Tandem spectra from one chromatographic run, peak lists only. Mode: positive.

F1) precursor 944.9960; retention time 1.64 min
704.2292 [81]  725.7216 [49]  740.8647 [79]  821.1772 [37]  928.3165 [29]  944.9993 [100]

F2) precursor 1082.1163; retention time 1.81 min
144.0799 [60]  145.0831 [15]  161.1068 [100]  163.1143 [16]  843.8478 [11]  895.6967 [5]  921.9863 [9]  923.0743 [9]

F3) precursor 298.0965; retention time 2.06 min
95.0859 [11]  110.0680 [14]  117.9245 [12]  119.9516 [14]  121.9916 [13]  135.0320 [4]  136.0614 [100]  137.0817 [10]  140.9226 [17]  203.9588 [14]  212.9982 [11]  222.1477 [10]  223.1008 [14]  283.1636 [6]  284.0820 [4]  289.8908 [10]

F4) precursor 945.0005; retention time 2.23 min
164.0612 [33]  464.8451 [71]  631.5585 [66]  635.9673 [37]  643.2148 [57]  681.6886 [34]  689.6199 [66]  717.7299 [66]  732.7576 [29]  747.7559 [64]  789.6870 [31]  794.6833 [26]  821.6976 [57]  840.0195 [51]  850.3701 [43]  943.1415 [70]  944.9940 [100]

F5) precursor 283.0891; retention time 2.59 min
113.0381 [13]  117.0926 [10]  128.9869 [11]  136.0618 [100]  136.8536 [8]  137.0624 [22]  162.9338 [9]  175.1209 [9]  180.0670 [11]  184.8790 [7]  184.9547 [11]  192.0890 [9]  201.0872 [12]  211.9426 [10]  212.0382 [11]  213.1030 [9]  218.9442 [11]  223.9312 [8]  235.2534 [8]  243.0798 [13]  244.9202 [10]  245.9771 [8]  247.9756 [8]  249.1051 [9]  262.9232 [10]  263.1463 [10]  266.9402 [12]  281.1382 [10]

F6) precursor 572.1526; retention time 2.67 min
110.0367 [29]  112.0520 [13]  132.0790 [14]  135.0285 [11]  151.1029 [8]  152.0578 [100]  153.0417 [13]  153.0614 [12]  153.0787 [10]  175.1077 [9]  207.0715 [16]  241.0856 [11]  257.1917 [13]  313.1222 [7]  314.0631 [11]  320.9532 [9]  323.0562 [15]  324.0554 [10]  332.0754 [6]  342.8121 [11]  353.8618 [12]  366.8418 [12]  424.8983 [9]  429.8146 [6]  430.1819 [14]  557.2005 [7]  560.1404 [5]

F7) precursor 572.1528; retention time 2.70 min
110.0346 [21]  112.0457 [13]  125.0350 [16]  127.0481 [18]  129.0998 [17]  137.0655 [17]  152.0550 [100]  198.0228 [15]  203.1128 [19]  207.0772 [15]  226.0834 [17]  258.1372 [17]  267.9131 [14]  303.8284 [17]  328.1631 [16]  331.8796 [15]  346.0068 [18]  391.3429 [16]  393.3138 [20]  432.8856 [21]  435.0663 [14]  449.7077 [23]  452.3493 [21]  453.8319 [14]  457.8344 [20]  458.7546 [19]  496.7788 [14]  528.7895 [14]

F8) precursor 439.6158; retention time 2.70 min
112.0509 [15]  131.0926 [14]  136.0617 [100]  137.0643 [14]  143.1173 [20]  152.0536 [26]  159.1154 [17]  168.9555 [13]  169.1263 [15]  184.0733 [14]  188.0256 [14]  222.0173 [16]  235.1068 [13]  257.1998 [15]  312.0314 [16]  314.0631 [14]  322.1308 [19]  326.3882 [13]  330.1706 [16]  332.1770 [15]  351.1230 [16]  352.9153 [17]  360.7382 [13]  361.8655 [16]  396.8185 [17]  417.2272 [16]  417.7456 [17]  432.2689 [15]

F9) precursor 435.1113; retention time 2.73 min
116.0689 [16]  127.0492 [15]  135.0782 [15]  136.0603 [100]  137.0631 [11]  145.0921 [14]  147.1151 [19]  186.1636 [15]  188.1484 [16]  213.0883 [13]  216.0884 [14]  217.0848 [32]  276.9889 [11]  284.9480 [12]  286.1856 [12]  296.1384 [11]  298.1590 [17]  309.2113 [11]  326.1508 [14]  330.8941 [19]  339.8412 [13]  351.9027 [12]  356.0551 [13]  357.0772 [16]  370.2113 [15]  398.8745 [14]  403.8183 [17]  425.1935 [13]

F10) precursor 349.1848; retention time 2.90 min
101.9512 [21]  109.0640 [19]  130.0377 [19]  139.0860 [16]  145.0370 [16]  173.9194 [20]  176.9084 [14]  179.0323 [22]  180.0536 [22]  193.0997 [15]  195.1155 [19]  198.0453 [15]  205.1231 [18]  210.1385 [14]  211.1610 [13]  225.0374 [16]  229.0857 [16]  251.0153 [15]  262.1689 [12]  264.9831 [19]  272.9630 [14]  276.1749 [13]  293.0508 [18]  300.0522 [20]  307.9880 [16]  317.1923 [15]  323.9373 [20]  349.1819 [100]

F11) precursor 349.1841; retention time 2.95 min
100.0193 [10]  110.0764 [8]  115.0870 [11]  118.0629 [9]  120.0869 [13]  129.1021 [10]  132.0790 [8]  133.0299 [8]  142.0566 [10]  142.1064 [9]  146.0574 [9]  150.1114 [8]  186.9248 [8]  206.0596 [10]  212.0294 [8]  229.0465 [10]  232.1108 [9]  232.9241 [11]  241.0856 [10]  241.1196 [10]  258.1629 [9]  262.8977 [9]  284.1459 [8]  296.1352 [8]  330.0550 [9]  338.1485 [11]  345.1153 [9]  349.1821 [100]

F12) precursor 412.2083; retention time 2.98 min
125.0030 [13]  130.0604 [12]  144.0647 [12]  152.9802 [13]  171.1042 [11]  184.0730 [100]  185.0738 [13]  195.8779 [11]  205.1259 [12]  213.9638 [11]  217.0795 [12]  228.1048 [12]  229.1479 [11]  234.0309 [11]  237.1344 [11]  243.9276 [11]  269.9366 [12]  284.7098 [11]  288.8686 [11]  295.1736 [11]  299.0740 [11]  307.0143 [11]  310.9217 [11]  318.8816 [13]  352.6911 [12]  369.8708 [13]  391.2013 [11]  403.7386 [15]

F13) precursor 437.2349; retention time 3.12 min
102.0557 [11]  110.0722 [10]  111.0684 [10]  126.0519 [12]  129.0993 [31]  139.0836 [12]  161.0468 [10]  185.0738 [10]  236.0110 [13]  240.9065 [15]  244.1234 [10]  261.0681 [12]  262.0948 [10]  270.1460 [10]  275.1110 [11]  298.1077 [10]  300.1281 [13]  300.1833 [13]  331.2203 [11]  339.3060 [11]  344.3616 [11]  347.8121 [11]  362.6535 [13]  372.8277 [12]  395.6698 [11]  403.8386 [10]  413.8501 [13]  437.2364 [100]

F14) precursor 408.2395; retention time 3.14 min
120.0793 [20]  129.0668 [39]  131.0018 [21]  157.1336 [19]  172.0960 [24]  199.1728 [19]  201.1070 [18]  227.1741 [19]  242.1499 [23]  246.1301 [19]  249.1145 [20]  255.1533 [19]  259.1345 [19]  272.1733 [23]  301.6852 [25]  309.1032 [20]  312.9041 [25]  314.1738 [20]  331.2095 [19]  336.7093 [18]  338.7125 [19]  341.2425 [27]  343.3985 [20]  350.7100 [22]  351.2053 [41]  360.2269 [19]  399.7459 [19]  408.2380 [100]

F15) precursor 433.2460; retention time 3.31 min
102.0537 [14]  120.0800 [35]  126.0518 [18]  127.0615 [16]  133.0598 [18]  144.0627 [45]  169.1328 [100]  170.0567 [15]  170.1464 [17]  186.1149 [17]  187.1055 [33]  189.1272 [36]  190.1520 [15]  197.1281 [28]  202.0195 [15]  217.1358 [46]  218.1329 [33]  220.1295 [15]  221.1168 [15]  245.1271 [49]  246.1296 [26]  286.2262 [17]  315.1822 [17]  324.1629 [16]  332.4092 [15]  333.8622 [16]  373.3542 [15]  377.1399 [18]

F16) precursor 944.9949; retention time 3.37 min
234.9972 [86]  489.9895 [86]  510.2654 [78]  714.1036 [80]  749.8524 [69]  753.7158 [100]  763.6318 [57]  782.7674 [73]  818.8077 [73]  897.7825 [67]  945.0008 [94]

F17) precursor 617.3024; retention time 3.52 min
147.0743 [22]  159.0901 [23]  187.0665 [20]  244.1267 [21]  263.1238 [20]  266.1605 [23]  288.9330 [21]  328.1057 [23]  355.1624 [24]  359.0962 [22]  369.7142 [27]  372.1250 [20]  399.1971 [24]  432.9067 [27]  464.7206 [24]  481.7033 [23]  490.1745 [22]  507.7779 [32]  508.2713 [24]  528.8541 [27]  543.2690 [23]  543.7910 [21]  556.3558 [20]  558.4889 [27]  581.3220 [21]  583.3378 [22]  608.3093 [20]  617.2994 [100]

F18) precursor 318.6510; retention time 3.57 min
103.0523 [26]  110.0720 [14]  120.0793 [100]  121.0829 [13]  122.0707 [8]  131.0494 [8]  138.0738 [8]  144.0798 [9]  153.0638 [9]  156.0764 [57]  157.0697 [8]  157.0884 [9]  159.0937 [14]  174.9337 [8]  175.0869 [15]  176.0885 [9]  179.0374 [8]  182.0430 [8]  183.0109 [9]  203.0928 [10]  222.1298 [8]  223.0838 [10]  231.0938 [15]  260.0463 [9]  260.9038 [8]  261.1321 [8]  307.1181 [8]  311.1600 [8]

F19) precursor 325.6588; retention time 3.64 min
103.0524 [11]  110.0691 [19]  111.0684 [12]  111.9721 [10]  120.0807 [100]  130.0695 [15]  141.0196 [12]  148.0969 [10]  151.0394 [12]  160.0961 [10]  170.0542 [12]  170.0912 [59]  171.0968 [10]  175.0870 [19]  191.1386 [10]  195.0433 [10]  197.0737 [12]  205.0148 [11]  209.0379 [11]  211.0945 [10]  215.0394 [14]  222.8633 [11]  227.9937 [14]  240.9436 [12]  243.0364 [10]  262.9203 [10]  275.9369 [10]  281.1849 [11]

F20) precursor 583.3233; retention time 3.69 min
172.1067 [52]  185.0629 [57]  186.1088 [100]  227.1019 [54]  249.1143 [42]  257.1565 [58]  266.7320 [47]  285.0590 [51]  285.1228 [55]  315.1644 [43]  361.9109 [49]  369.1664 [47]  391.2287 [68]  398.7395 [67]  399.2682 [49]  428.3095 [53]  446.8845 [58]  450.7380 [46]  452.8827 [49]  456.2474 [51]  463.5110 [55]  490.7734 [82]  522.6703 [46]  523.0662 [50]  523.1254 [43]  526.7823 [51]  527.8699 [80]  583.3153 [98]

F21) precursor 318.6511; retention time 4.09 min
91.0506 [15]  93.0689 [16]  99.9855 [12]  110.0654 [15]  120.0793 [100]  121.0988 [15]  130.0650 [17]  146.0744 [14]  156.0770 [77]  158.0820 [12]  159.0830 [12]  160.9989 [22]  170.0603 [26]  175.0859 [17]  180.1766 [16]  184.0735 [13]  187.0311 [16]  187.0883 [13]  188.9220 [14]  207.0831 [13]  208.0752 [12]  209.8762 [23]  214.1124 [13]  219.1181 [13]  229.9303 [18]  299.0983 [15]  303.1526 [19]  307.1645 [15]

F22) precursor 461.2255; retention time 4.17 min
120.0792 [100]  132.0766 [11]  136.0630 [15]  136.0792 [15]  156.0748 [25]  159.0877 [12]  160.0908 [13]  160.9809 [12]  207.0999 [11]  223.0918 [11]  258.1561 [15]  263.1427 [15]  267.1493 [45]  268.1671 [11]  286.1493 [22]  289.0611 [11]  317.0678 [11]  323.1815 [12]  324.1469 [11]  327.2189 [12]  338.8512 [17]  342.1570 [26]  344.9855 [12]  365.8930 [11]  376.1624 [13]  392.6783 [14]  433.2118 [12]  439.9236 [13]

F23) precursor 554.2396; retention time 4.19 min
105.0713 [14]  125.0605 [16]  137.0597 [22]  138.0692 [16]  151.1079 [14]  167.1059 [26]  173.0229 [14]  179.1080 [19]  204.1921 [17]  231.1738 [13]  237.0700 [16]  249.1768 [27]  277.1808 [100]  277.2210 [15]  278.1862 [25]  293.9441 [13]  309.0646 [13]  351.2172 [47]  352.2153 [18]  353.2258 [16]  364.2078 [18]  369.2205 [14]  378.9509 [13]  407.3616 [14]  447.3098 [17]  474.8265 [14]  495.2765 [13]  518.4524 [14]

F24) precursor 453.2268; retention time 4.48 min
107.9652 [12]  120.0801 [100]  121.0836 [17]  136.0794 [12]  154.0627 [13]  159.0904 [30]  175.0932 [14]  181.0778 [14]  203.9391 [14]  207.1088 [11]  223.1099 [13]  224.0949 [15]  236.8923 [12]  238.9306 [17]  273.9141 [13]  288.1534 [14]  290.9797 [14]  300.8836 [13]  331.1442 [12]  335.1908 [12]  350.0462 [12]  355.0646 [12]  367.2423 [17]  370.8666 [15]  393.1601 [14]  393.2035 [16]  399.1491 [16]  451.2369 [12]

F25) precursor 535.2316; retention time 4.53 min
94.0758 [9]  97.0542 [13]  111.0769 [11]  136.9911 [14]  170.9639 [13]  177.1284 [10]  179.9070 [9]  200.0925 [9]  201.0677 [9]  211.1410 [11]  262.1145 [9]  271.1023 [10]  271.1514 [12]  291.9756 [10]  305.3710 [11]  313.0769 [12]  337.1726 [12]  338.8374 [11]  344.9975 [10]  357.2058 [10]  388.2200 [12]  403.9071 [10]  439.2363 [11]  443.3794 [12]  444.1783 [20]  506.7070 [10]  517.2303 [10]  535.2330 [100]

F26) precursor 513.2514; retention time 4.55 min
107.9674 [21]  120.0797 [62]  121.0808 [42]  140.1420 [20]  147.0744 [20]  159.0931 [35]  160.0750 [52]  160.9889 [17]  173.1331 [20]  197.0805 [21]  202.0879 [100]  203.0902 [30]  219.1131 [55]  239.0878 [17]  267.1518 [19]  268.1484 [17]  309.1245 [18]  329.0403 [21]  336.9497 [20]  337.7027 [19]  341.9031 [17]  351.1721 [19]  353.0729 [22]  366.1768 [19]  388.4357 [19]  399.3528 [20]  451.1699 [19]  473.2586 [18]

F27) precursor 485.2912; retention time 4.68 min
135.1131 [4]  158.0797 [7]  209.1297 [3]  227.1389 [3]  319.2445 [8]  320.2416 [5]  337.2518 [27]  338.2563 [5]  412.2831 [100]  413.2882 [33]  414.2917 [5]  430.2947 [42]  431.2947 [12]  448.3067 [4]  449.3053 [3]  449.3367 [3]  466.3167 [4]  467.2752 [5]  467.3122 [3]  474.2545 [7]  476.2787 [3]

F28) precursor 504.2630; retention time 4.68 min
111.0285 [6]  116.0240 [5]  121.0966 [5]  144.0617 [5]  183.0192 [6]  210.0837 [5]  213.1437 [6]  221.1405 [5]  249.9161 [6]  265.1063 [5]  295.2421 [5]  341.1887 [6]  342.1946 [5]  343.1956 [6]  352.1346 [5]  357.0964 [5]  400.0563 [5]  407.2010 [7]  412.2960 [7]  433.2296 [6]  442.2566 [9]  443.1903 [6]  469.2576 [6]  470.2705 [6]  486.2571 [15]  496.2603 [5]  502.4329 [6]  504.2617 [100]

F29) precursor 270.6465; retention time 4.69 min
105.0698 [97]  107.0858 [57]  113.9831 [63]  121.1027 [58]  138.0342 [37]  197.0887 [47]  197.1082 [47]  206.0991 [37]  210.1039 [70]  216.1000 [39]  225.1031 [39]  231.1492 [76]  235.1349 [39]  244.1300 [100]  252.7627 [40]

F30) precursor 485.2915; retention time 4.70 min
173.1331 [9]  202.1301 [9]  209.1264 [10]  227.1478 [7]  229.1489 [9]  241.1632 [8]  260.0885 [7]  281.1851 [8]  291.1736 [8]  303.1738 [8]  337.2505 [38]  338.2554 [10]  371.3731 [9]  412.2839 [100]  412.3822 [11]  413.2828 [22]  414.2881 [8]  417.1689 [9]  430.2926 [38]  431.3033 [22]  432.8780 [8]  448.2993 [16]  449.3105 [11]  466.3082 [14]  467.7719 [8]  470.2939 [14]  477.2847 [9]  483.2627 [13]

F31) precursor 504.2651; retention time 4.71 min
129.0412 [11]  137.0913 [13]  162.0233 [14]  169.1084 [11]  181.7803 [18]  212.0615 [13]  212.1659 [13]  214.1591 [14]  253.0977 [12]  258.1920 [13]  261.0490 [15]  276.0363 [15]  289.1396 [12]  326.8670 [17]  330.9273 [12]  340.8992 [11]  341.1874 [12]  343.2106 [17]  361.2417 [11]  390.1711 [16]  401.1042 [12]  415.8976 [12]  419.8110 [13]  447.2387 [14]  447.5460 [11]  450.1347 [17]  456.8349 [12]  504.2691 [100]

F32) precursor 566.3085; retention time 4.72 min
51.0511 [22]  122.0005 [14]  132.0082 [13]  151.1079 [13]  184.0707 [100]  186.0769 [20]  189.1270 [18]  231.1688 [17]  249.1790 [18]  277.1765 [55]  278.1940 [17]  295.0745 [12]  295.1839 [16]  317.2135 [17]  349.1643 [15]  351.2181 [25]  364.2185 [16]  375.9698 [18]  383.2361 [12]  393.2153 [12]  411.2106 [13]  432.9230 [16]  444.5319 [22]  449.2986 [13]  449.5096 [14]  480.9433 [16]  518.1307 [13]  529.2383 [13]

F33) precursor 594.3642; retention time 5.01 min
104.1076 [52]  105.1074 [15]  132.0997 [55]  135.0760 [21]  193.0776 [18]  201.0589 [22]  253.1354 [17]  285.1263 [19]  291.1155 [18]  302.2141 [15]  303.1944 [92]  316.1900 [22]  336.1205 [16]  342.1382 [16]  347.1851 [22]  350.1840 [16]  360.9236 [15]  374.0506 [21]  377.2303 [19]  388.0665 [17]  391.1813 [18]  422.4120 [16]  435.0955 [22]  442.4992 [22]  576.3541 [25]  577.3637 [24]  592.3477 [16]  594.3635 [100]

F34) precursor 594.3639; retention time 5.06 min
104.1050 [35]  119.0967 [16]  121.0637 [13]  132.1047 [24]  178.1042 [9]  181.0886 [13]  205.9077 [14]  237.1130 [10]  311.0516 [10]  324.1165 [11]  332.1881 [10]  355.1097 [9]  376.9095 [13]  391.1817 [9]  392.7933 [11]  430.1533 [9]  447.8151 [10]  449.8473 [10]  450.8693 [9]  456.2477 [11]  460.4786 [11]  472.4835 [16]  484.9057 [11]  494.9002 [9]  576.3428 [15]  577.3687 [12]  592.3427 [10]  594.3564 [100]

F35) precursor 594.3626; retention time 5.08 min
104.1059 [40]  119.0837 [13]  132.1031 [25]  133.1035 [13]  175.1076 [14]  178.1047 [15]  179.1097 [14]  209.1935 [16]  250.2216 [17]  259.2163 [17]  277.2112 [15]  305.2102 [74]  309.0055 [16]  316.0630 [17]  325.1566 [16]  379.2516 [28]  381.2521 [13]  410.8923 [14]  411.2732 [20]  412.2690 [14]  430.2361 [14]  456.2821 [14]  465.9272 [14]  502.0453 [13]  516.1355 [16]  539.2250 [16]  576.3467 [15]  594.3580 [100]

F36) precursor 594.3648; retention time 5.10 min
104.1061 [27]  123.0822 [8]  132.0987 [16]  140.1347 [12]  176.1098 [10]  178.1079 [12]  184.0680 [10]  207.0944 [10]  236.1272 [11]  277.2143 [10]  295.1497 [10]  304.1858 [9]  305.2093 [36]  305.2419 [11]  318.2209 [10]  379.1097 [9]  419.2969 [9]  423.1854 [10]  428.1865 [10]  439.8740 [9]  464.9519 [10]  465.4799 [9]  476.1457 [9]  509.2899 [9]  547.2724 [11]  576.3265 [9]  576.3629 [11]  594.3621 [100]

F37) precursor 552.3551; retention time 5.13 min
103.9968 [25]  104.1087 [47]  107.9630 [19]  117.9633 [19]  132.1009 [48]  137.0560 [28]  178.1059 [28]  184.0720 [100]  223.9159 [22]  237.1096 [21]  277.0848 [25]  280.0243 [21]  283.1133 [20]  303.1451 [21]  319.0554 [21]  359.0390 [20]  378.8535 [25]  379.2410 [24]  403.8260 [19]  425.4847 [26]  425.9528 [23]  453.2975 [26]  526.8367 [21]  528.1714 [27]  533.3063 [19]  534.3360 [63]  535.3422 [36]  549.2908 [25]

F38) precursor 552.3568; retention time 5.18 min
97.0660 [12]  104.1076 [67]  124.9973 [14]  132.1032 [15]  149.9360 [12]  184.0739 [42]  185.0956 [18]  235.1346 [15]  254.1467 [12]  277.1152 [16]  317.2138 [21]  325.1565 [15]  352.8858 [12]  358.2106 [13]  365.1404 [12]  365.8443 [17]  393.2867 [13]  394.8432 [15]  420.8473 [16]  471.2906 [15]  482.2364 [12]  485.8574 [12]  507.1414 [13]  509.1781 [17]  534.3408 [65]  535.3464 [36]  537.3651 [13]  552.3552 [100]

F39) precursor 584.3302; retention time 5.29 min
86.1009 [13]  104.1109 [14]  111.0791 [12]  125.0064 [13]  153.0963 [12]  158.0758 [12]  184.0720 [100]  203.1389 [17]  251.0916 [11]  253.1804 [18]  258.1124 [12]  287.8758 [19]  288.0919 [15]  311.2349 [14]  351.0756 [11]  369.2559 [13]  389.2132 [16]  399.2854 [15]  405.8458 [11]  406.4474 [14]  410.2235 [13]  429.2261 [16]  429.4323 [15]  432.3157 [12]  443.8913 [14]  507.2365 [14]  524.2383 [26]  582.4069 [13]

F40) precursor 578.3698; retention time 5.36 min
104.1066 [47]  132.1010 [21]  170.9487 [11]  178.1074 [21]  184.0731 [59]  195.0939 [9]  203.1504 [12]  247.0528 [8]  263.1633 [12]  293.0484 [11]  293.1676 [9]  309.1636 [8]  322.0820 [11]  389.2370 [10]  395.9206 [9]  401.8867 [10]  419.8406 [10]  453.1895 [9]  473.8269 [11]  483.8123 [9]  484.1975 [11]  560.2697 [8]  560.3539 [16]  561.3593 [28]  561.4810 [9]  562.3481 [9]  575.2955 [9]  578.3701 [100]

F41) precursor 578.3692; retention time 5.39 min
101.0211 [8]  104.1063 [60]  105.1105 [5]  132.1022 [22]  133.1082 [5]  165.1210 [6]  178.1036 [17]  183.1192 [5]  184.0711 [11]  232.9336 [6]  233.1129 [5]  234.1349 [12]  253.0662 [6]  256.9274 [5]  306.1517 [10]  334.9000 [5]  346.1964 [7]  409.0592 [5]  429.8692 [5]  434.8556 [5]  446.8982 [7]  499.7607 [7]  560.3574 [52]  561.3602 [25]  562.3607 [6]  575.3063 [5]  576.3643 [8]  578.3688 [100]

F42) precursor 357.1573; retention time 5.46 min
109.0276 [17]  119.0143 [18]  121.1011 [30]  147.0311 [42]  156.0341 [99]  158.9963 [17]  160.9855 [16]  161.0672 [17]  170.0752 [31]  170.9926 [16]  182.0314 [29]  191.0257 [27]  200.0504 [18]  210.0523 [19]  217.2047 [16]  219.0184 [27]  219.0503 [18]  228.0546 [29]  237.0606 [30]  253.1929 [18]  261.0347 [24]  274.9135 [17]  276.1266 [100]  279.0376 [23]  293.0571 [31]  311.0605 [51]  315.1610 [50]  357.1561 [55]

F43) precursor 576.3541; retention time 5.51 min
104.1054 [36]  104.1229 [8]  132.1021 [41]  158.9675 [8]  163.1092 [10]  178.1096 [9]  193.0971 [8]  201.0817 [10]  237.0733 [9]  266.0502 [8]  294.1797 [9]  307.0808 [8]  335.1437 [10]  353.1512 [8]  367.1777 [8]  381.1743 [12]  393.1998 [10]  409.9487 [8]  435.1789 [9]  454.7274 [8]  456.1544 [12]  457.9755 [8]  486.3005 [9]  493.2151 [9]  560.3507 [14]  561.3583 [8]  565.4902 [10]  576.3511 [100]

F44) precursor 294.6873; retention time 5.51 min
104.1066 [17]  115.9639 [15]  117.9938 [15]  123.0801 [21]  125.0003 [37]  135.0831 [17]  135.1180 [14]  145.1019 [18]  151.1496 [16]  153.1207 [15]  157.0987 [17]  162.1423 [20]  165.1310 [16]  178.1282 [15]  179.1414 [47]  180.1421 [16]  184.0711 [100]  191.1359 [16]  204.0927 [16]  213.9814 [15]  214.9169 [15]  219.1681 [25]  227.1022 [17]  230.0019 [18]  256.1048 [19]  261.2259 [18]  275.2102 [22]  293.1846 [15]

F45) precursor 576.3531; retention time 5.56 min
104.1077 [52]  104.1310 [26]  105.1060 [19]  132.0972 [31]  132.1249 [27]  135.0784 [21]  190.1302 [22]  214.1503 [19]  266.1540 [26]  273.9044 [21]  276.0329 [20]  280.1514 [19]  299.1224 [25]  311.1816 [19]  364.0839 [25]  367.1929 [20]  389.3149 [33]  395.2066 [19]  408.9419 [30]  431.2879 [26]  458.1969 [26]  509.2678 [22]  509.3083 [29]  510.2667 [27]  513.1916 [19]  518.2760 [20]  573.6069 [28]  576.3528 [100]

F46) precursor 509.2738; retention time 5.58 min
159.1131 [9]  178.9952 [12]  179.0537 [12]  198.9988 [9]  201.0394 [9]  204.0586 [9]  207.0631 [8]  216.9347 [8]  232.0898 [10]  233.0397 [8]  249.1429 [9]  295.1534 [9]  317.1571 [11]  327.3888 [12]  333.8080 [9]  335.3186 [10]  341.1417 [10]  343.3949 [8]  352.8260 [8]  357.1079 [8]  370.9666 [10]  408.8293 [8]  410.3034 [9]  449.2442 [9]  460.3294 [8]  463.3360 [8]  507.3326 [13]  509.2682 [100]

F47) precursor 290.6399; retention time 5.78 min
104.1055 [27]  112.9904 [45]  114.8845 [19]  124.9990 [55]  129.0535 [22]  130.0221 [22]  131.0060 [19]  131.0886 [28]  139.0324 [22]  141.0247 [21]  154.9413 [20]  155.0156 [28]  166.0597 [21]  167.9719 [21]  180.9574 [30]  181.0282 [28]  184.0727 [100]  185.0724 [21]  186.0746 [23]  192.9573 [34]  193.0587 [20]  209.9198 [21]  210.1015 [25]  210.9640 [28]  213.9323 [19]  219.1067 [19]  222.0175 [23]  240.1074 [36]

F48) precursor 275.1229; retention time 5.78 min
104.0642 [14]  105.0697 [26]  107.0868 [31]  109.0248 [15]  111.0243 [14]  112.0271 [14]  112.9685 [14]  112.9892 [35]  118.0264 [27]  124.9913 [14]  131.0005 [100]  137.9503 [14]  143.0031 [14]  147.0307 [24]  149.0127 [22]  156.0349 [62]  157.0765 [14]  158.9939 [23]  159.1008 [14]  161.1356 [14]  177.0081 [25]  185.0885 [15]  191.0219 [54]  195.1021 [15]  203.0233 [29]  212.9512 [14]  217.0394 [26]  230.1176 [16]

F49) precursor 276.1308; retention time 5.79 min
91.0551 [7]  97.0286 [11]  98.9758 [12]  105.0740 [12]  109.0214 [10]  110.0099 [8]  111.0176 [8]  112.9905 [12]  117.0700 [11]  118.0294 [13]  119.0825 [12]  124.9913 [6]  131.0012 [86]  132.0025 [8]  134.9931 [7]  135.1157 [8]  147.0302 [21]  149.0115 [29]  156.0363 [100]  158.0320 [6]  158.9971 [11]  161.0118 [6]  167.0231 [10]  191.0239 [17]  193.9723 [12]  201.0076 [12]  203.0219 [10]  233.0311 [10]

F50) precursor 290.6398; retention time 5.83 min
91.0557 [23]  104.1073 [46]  107.0824 [19]  111.9828 [22]  112.9911 [20]  124.9983 [47]  131.0043 [19]  134.1135 [20]  135.0810 [20]  142.0701 [20]  144.0181 [18]  145.1021 [18]  154.9437 [18]  158.0362 [39]  161.0345 [22]  162.9461 [51]  166.0660 [20]  167.0368 [21]  171.0526 [19]  177.0517 [19]  180.9572 [60]  184.0721 [100]  198.9721 [18]  210.9684 [18]  223.0629 [23]  259.1076 [21]  262.0406 [19]  265.1489 [18]

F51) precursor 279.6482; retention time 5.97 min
112.9916 [18]  124.9993 [65]  133.0164 [18]  138.8259 [17]  141.0293 [24]  154.9486 [19]  162.9458 [17]  166.0627 [19]  171.0343 [16]  174.0694 [16]  174.9527 [19]  179.0406 [21]  180.9564 [36]  181.0244 [69]  181.9603 [16]  184.0739 [100]  186.0773 [18]  201.9181 [19]  206.9116 [19]  210.0827 [17]  226.0195 [26]  236.9822 [20]  240.0291 [18]  240.0967 [49]  247.1306 [17]  250.1074 [33]  260.1530 [17]  263.1306 [17]

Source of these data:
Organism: Acropora yongei
MS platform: maXis
Material: coral tissue extract
Extract: 70% methanol
Method: C18 UPLC, positive ESI, maXis Q-TOF
Project: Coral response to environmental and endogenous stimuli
